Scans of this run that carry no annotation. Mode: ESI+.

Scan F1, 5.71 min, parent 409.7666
116.082 [82%] 121.021 [90%] 140.961 [84%] 236.170 [100%]
240.808 [10%] 341.121 [82%] 350.350 [63%] 380.092 [92%]
408.177 [61%]

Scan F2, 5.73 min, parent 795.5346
158.961 [13%] 318.331 [13%] 419.183 [12%] 449.040 [13%]
455.074 [12%] 508.153 [17%] 517.818 [15%] 539.521 [19%]
793.942 [14%] 795.545 [100%]

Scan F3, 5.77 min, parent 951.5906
241.123 [10%] 243.937 [11%] 435.745 [12%] 437.193 [100%]
438.193 [15%] 537.395 [38%] 538.394 [14%] 539.393 [11%]
623.499 [10%] 843.330 [15%]

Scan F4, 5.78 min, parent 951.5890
121.060 [24%] 136.923 [29%] 266.910 [27%] 291.181 [27%]
323.172 [29%] 432.883 [24%] 437.094 [27%] 437.194 [100%]
527.201 [33%] 537.393 [54%]

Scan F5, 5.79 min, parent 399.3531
121.102 [27%] 133.108 [26%] 147.113 [25%] 173.084 [25%]
189.923 [35%] 224.139 [24%] 261.821 [26%] 296.297 [100%]
297.301 [43%] 301.297 [22%]

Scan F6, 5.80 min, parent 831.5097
134.999 [25%] 201.014 [20%] 317.113 [46%] 537.390 [100%]
538.400 [87%] 539.376 [33%] 539.845 [20%] 540.386 [29%]
676.100 [28%] 683.203 [23%]

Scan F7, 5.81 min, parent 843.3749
121.067 [58%] 128.081 [52%] 174.094 [57%] 324.152 [51%]
372.133 [53%] 470.168 [55%] 537.398 [100%] 541.211 [57%]
603.677 [53%] 678.290 [84%]

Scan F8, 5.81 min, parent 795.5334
103.069 [37%] 107.969 [39%] 131.076 [44%] 272.913 [46%]
385.184 [39%] 416.937 [37%] 537.399 [66%] 641.090 [40%]
793.518 [39%] 795.532 [100%]

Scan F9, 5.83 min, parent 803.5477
112.926 [4%] 289.165 [5%] 291.160 [5%] 333.739 [5%]
334.176 [5%] 537.395 [100%] 538.398 [26%] 539.396 [11%]
584.741 [5%] 612.786 [5%]

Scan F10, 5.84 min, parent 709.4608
166.063 [77%] 194.035 [77%] 220.944 [75%] 300.965 [63%]
374.975 [72%] 434.844 [75%] 448.213 [69%] 667.408 [69%]
705.448 [100%] 707.510 [80%]

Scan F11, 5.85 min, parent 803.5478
203.911 [10%] 233.097 [11%] 292.960 [11%] 357.144 [11%]
359.167 [10%] 371.154 [10%] 478.969 [11%] 537.314 [14%]
537.393 [100%] 538.403 [47%]

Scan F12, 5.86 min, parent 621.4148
161.127 [54%] 168.932 [61%] 319.176 [51%] 357.167 [100%]
410.141 [66%] 445.235 [54%] 493.137 [54%] 537.382 [74%]
579.455 [99%] 619.208 [68%]

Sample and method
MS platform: maXis
Run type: standard
Material: natural product library compound MLS001140519
Method: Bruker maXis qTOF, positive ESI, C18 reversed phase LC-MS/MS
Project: NIH Natural Products Library
